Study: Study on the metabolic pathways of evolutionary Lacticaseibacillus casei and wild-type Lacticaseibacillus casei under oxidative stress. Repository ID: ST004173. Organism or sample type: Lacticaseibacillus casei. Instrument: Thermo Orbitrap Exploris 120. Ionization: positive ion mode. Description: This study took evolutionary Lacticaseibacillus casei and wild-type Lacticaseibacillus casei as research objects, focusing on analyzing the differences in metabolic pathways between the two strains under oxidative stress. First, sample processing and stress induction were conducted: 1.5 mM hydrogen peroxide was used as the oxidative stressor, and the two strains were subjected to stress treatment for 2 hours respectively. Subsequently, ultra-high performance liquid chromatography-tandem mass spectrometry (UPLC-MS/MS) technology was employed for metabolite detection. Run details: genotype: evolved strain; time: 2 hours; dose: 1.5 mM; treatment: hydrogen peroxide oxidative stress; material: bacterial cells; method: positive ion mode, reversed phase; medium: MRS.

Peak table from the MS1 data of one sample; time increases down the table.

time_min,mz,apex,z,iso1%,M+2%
5.06,91.5046,6.3e6,-,-,-
5.06,172.1696,6.0e6,1,10,-
5.06,284.9108,3.3e6,-,-,-
5.06,112.5198,2.8e6,-,-,-
5.06,110.0201,2.8e6,-,-,-
5.06,90.0549,2.2e6,-,-,-
5.07,111.5218,7.8e6,-,-,-
5.07,132.5312,3.5e6,-,-,-
5.07,89.5067,2.1e6,-,-,-
5.07,277.2161,2.7e6,1,20,-
5.07,295.2269,2.7e6,1,24,-
5.07,313.2375,2.6e6,1,18,-
5.08,100.5099,2.5e6,-,-,-
5.10,99.5122,6.3e6,-,-,-
5.10,112.5199,2.6e6,-,-,-
5.10,113.0167,4.9e6,-,-,-
5.12,360.3473,2.8e6,1,25,-
5.13,332.3159,8.9e6,1,21,3
5.13,91.5046,6.0e6,-,-,-
5.14,304.2999,1.1e7,1,23,3
5.15,99.5122,5.9e6,-,-,-
5.17,312.2534,2.4e6,1,17,-
5.17,314.3054,3.0e6,1,20,-
5.19,110.0200,4.2e6,-,-,-
5.19,376.2595,1.5e7,1,23,3
5.19,421.3173,9.7e6,1,26,4
5.19,398.2414,6.6e6,1,25,3
5.23,215.1575,2.9e6,1,12,-
5.24,460.2693,1.4e7,1,28,5
5.24,437.1933,1.1e7,1,29,4
5.24,846.4422,4.5e6,1,51,16
5.24,256.5824,2.3e6,2,34,-
5.25,100.5099,2.2e6,-,-,-
5.25,297.2424,1.2e7,1,20,2
5.25,330.3367,4.7e6,1,20,-
5.25,315.2530,3.4e6,1,18,-
5.25,227.1164,2.2e6,2,26,-
5.26,337.2349,2.5e6,1,18,-
5.27,346.3316,5.3e6,1,20,-
5.27,91.5046,6.5e6,-,-,-
5.27,323.1465,5.2e6,1,16,-
5.27,318.1912,4.3e6,1,17,-
5.27,112.5199,2.4e6,-,-,-
5.34,83.0604,2.8e6,-,-,-
5.34,139.9879,2.3e6,-,-,-
5.34,555.3978,2.0e6,2,58,-
5.35,437.1935,9.3e6,1,28,5
5.35,846.4427,2.1e6,1,54,16
5.35,112.5199,2.3e6,-,-,-
5.36,330.3003,2.0e6,1,22,-
5.37,241.1732,1.9e6,1,15,-
5.41,533.3846,2.6e6,1,24,-
5.43,112.5199,2.1e6,-,-,-
5.44,177.1273,2.4e6,1,13,-
5.44,357.2787,4.8e6,1,29,3
5.45,90.5069,1.4e7,-,-,-
5.45,170.0964,5.7e6,1,16,-
5.47,112.5199,2.0e6,-,-,-
5.48,511.3714,2.8e6,2,51,-
5.50,299.2580,1.1e7,1,20,2
5.50,281.2475,6.8e6,1,18,-
5.50,228.1242,2.8e6,2,30,-
5.51,440.4098,8.3e6,1,28,4
5.55,90.5069,1.3e7,-,-,-
5.57,306.2428,8.2e6,1,22,-
5.59,200.2008,1.2e7,1,13,-
5.59,384.3473,2.0e6,1,29,-
5.60,540.4260,1.5e7,1,34,7
5.60,253.1798,1.0e7,1,16,-
5.60,339.2530,2.0e6,-,-,-
5.70,872.6309,2.5e6,1,48,14
5.72,533.3848,2.6e6,2,65,-
5.72,267.1719,2.5e6,1,14,-
5.73,868.5997,2.1e6,-,-,-
5.75,828.6047,2.8e6,1,50,16
5.76,578.4267,2.0e6,1,30,-
5.77,539.3558,3.8e6,1,30,7
5.77,534.4011,3.8e6,1,31,6
5.77,279.2318,1.2e7,1,21,2
5.77,451.3031,9.9e6,1,27,5
5.77,446.3477,8.9e6,1,28,5
5.77,407.2768,8.4e6,1,24,4
5.77,402.3214,4.2e6,1,23,-
5.77,474.3790,4.0e6,1,26,-
5.77,430.3527,2.4e6,-,-,-
5.78,490.3740,7.8e6,1,30,5
5.78,495.3294,7.0e6,1,28,-
5.78,517.3135,2.7e6,1,29,-
5.78,518.4053,2.6e6,1,32,-
5.78,561.3400,2.3e6,1,37,-
5.79,277.2162,2.1e6,1,21,-
5.80,235.1692,8.2e6,1,16,-
5.80,784.5787,2.9e6,-,-,-
5.80,511.3716,2.3e6,-,-,-
5.81,249.1849,3.8e6,1,16,-
5.82,295.2268,3.1e6,1,23,-
5.84,90.5069,8.4e6,-,-,-
5.84,312.2533,1.9e6,1,20,-
5.86,572.4370,1.9e6,1,32,-
5.87,568.4574,3.4e6,1,31,8
